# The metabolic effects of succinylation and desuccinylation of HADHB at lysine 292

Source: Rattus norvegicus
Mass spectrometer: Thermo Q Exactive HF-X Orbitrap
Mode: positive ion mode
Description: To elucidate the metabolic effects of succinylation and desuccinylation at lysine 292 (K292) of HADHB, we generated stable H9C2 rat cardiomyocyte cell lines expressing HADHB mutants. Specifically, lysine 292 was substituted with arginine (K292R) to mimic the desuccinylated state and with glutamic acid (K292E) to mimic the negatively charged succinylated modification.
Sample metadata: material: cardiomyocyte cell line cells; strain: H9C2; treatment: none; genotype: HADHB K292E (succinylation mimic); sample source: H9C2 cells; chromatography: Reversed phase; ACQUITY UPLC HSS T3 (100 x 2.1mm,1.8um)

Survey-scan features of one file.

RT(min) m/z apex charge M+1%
6.71 377.290 3.2e6 - -
6.71 241.227 2.8e6 - -
6.71 280.264 2.6e6 - -
6.71 755.538 2.2e6 - -
6.71 761.503 1.6e6 - -
6.72 327.215 5.6e6 - -
6.72 78.176 2.0e6 - -
6.73 233.154 9.9e6 - -
6.73 459.292 3.8e6 - -
6.73 356.352 3.6e6 - -
6.73 323.264 3.4e6 - -
6.73 399.271 3.2e6 - -
6.73 355.246 3.1e6 - -
6.73 177.127 2.0e6 - -
6.74 558.424 8.1e6 - -
6.74 299.218 6.4e6 - -
6.74 359.219 5.6e6 - -
6.74 286.311 2.7e6 - -
6.76 409.317 8.9e6 - -
6.76 101.093 6.7e6 - -
6.76 475.324 6.1e6 - -
6.76 927.875 4.9e6 - -
6.76 425.342 4.7e6 - -
6.76 209.138 3.7e6 - -
6.76 705.520 3.3e6 - -
6.76 548.509 2.9e6 - -
6.76 255.232 2.8e6 - -
6.76 346.332 2.2e6 - -
6.77 928.877 6.4e6 - -
6.77 195.123 3.6e6 - -
6.77 522.504 3.3e6 - -
6.77 151.097 2.8e6 - -
6.78 101.089 8.3e6 - -
6.79 523.505 8.4e6 - -
6.79 717.584 6.7e6 - -
6.79 504.306 4.5e6 - -
6.79 135.080 3.3e6 - -
6.79 837.617 3.0e6 - -
6.79 735.502 2.1e6 - -
6.81 898.697 8.9e6 1 58
6.81 518.324 7.3e6 - -
6.81 163.075 5.2e6 - -
6.81 547.359 4.7e6 - -
6.81 124.082 4.0e6 - -
6.81 124.087 2.9e6 - -
6.81 205.122 2.2e6 - -
6.82 721.560 3.6e6 - -
6.82 342.337 2.2e6 - -
6.82 120.102 1.8e6 - -
6.83 149.096 4.6e6 - -
6.83 795.611 3.4e6 - -
6.83 128.143 1.3e6 - -
6.84 701.563 5.8e6 - -
6.84 777.566 3.0e6 - -
6.84 407.386 2.9e6 - -
6.84 90.055 2.2e6 - -
6.84 84.619 1.6e6 - -
6.86 296.186 7.1e6 - -
6.86 719.535 5.9e6 - -
6.86 702.548 5.0e6 - -
6.86 252.052 3.5e6 - -
6.86 675.549 3.0e6 - -
6.86 271.226 2.9e6 - -
6.86 705.530 2.7e6 - -
6.86 219.138 2.5e6 - -
6.86 692.515 2.4e6 - -
6.86 814.628 2.0e6 - -
6.86 332.332 1.9e6 - -
6.86 90.065 1.0e6 - -
6.87 309.205 9.5e6 1 23
6.87 718.573 9.3e6 - -
6.87 346.222 5.8e6 - -
6.87 778.571 4.5e6 - -
6.87 835.604 3.5e6 - -
6.87 558.433 3.0e6 - -
6.87 302.215 2.3e6 - -
6.87 727.548 2.2e6 - -
6.87 811.666 2.1e6 - -
6.87 818.598 2.0e6 - -
6.87 87.398 1.7e6 - -
6.87 81.505 1.5e6 - -
6.87 183.134 1.0e6 - -
6.88 720.541 9.0e6 1 46
6.88 161.096 8.1e6 - -
6.88 371.239 5.8e6 - -
6.88 305.232 5.1e6 - -
6.88 433.178 5.1e6 - -
6.88 415.267 4.9e6 - -
6.88 719.599 4.8e6 - -
6.88 793.593 4.2e6 - -
6.88 796.586 4.0e6 - -
6.88 832.578 3.3e6 - -
6.88 722.508 3.0e6 - -
6.88 327.215 2.0e6 - -
6.88 755.538 1.9e6 - -
6.88 459.292 1.6e6 - -
6.88 300.289 1.5e6 - -
6.89 426.358 9.8e6 1 28
6.89 204.138 6.6e6 - -
6.89 748.594 4.7e6 - -
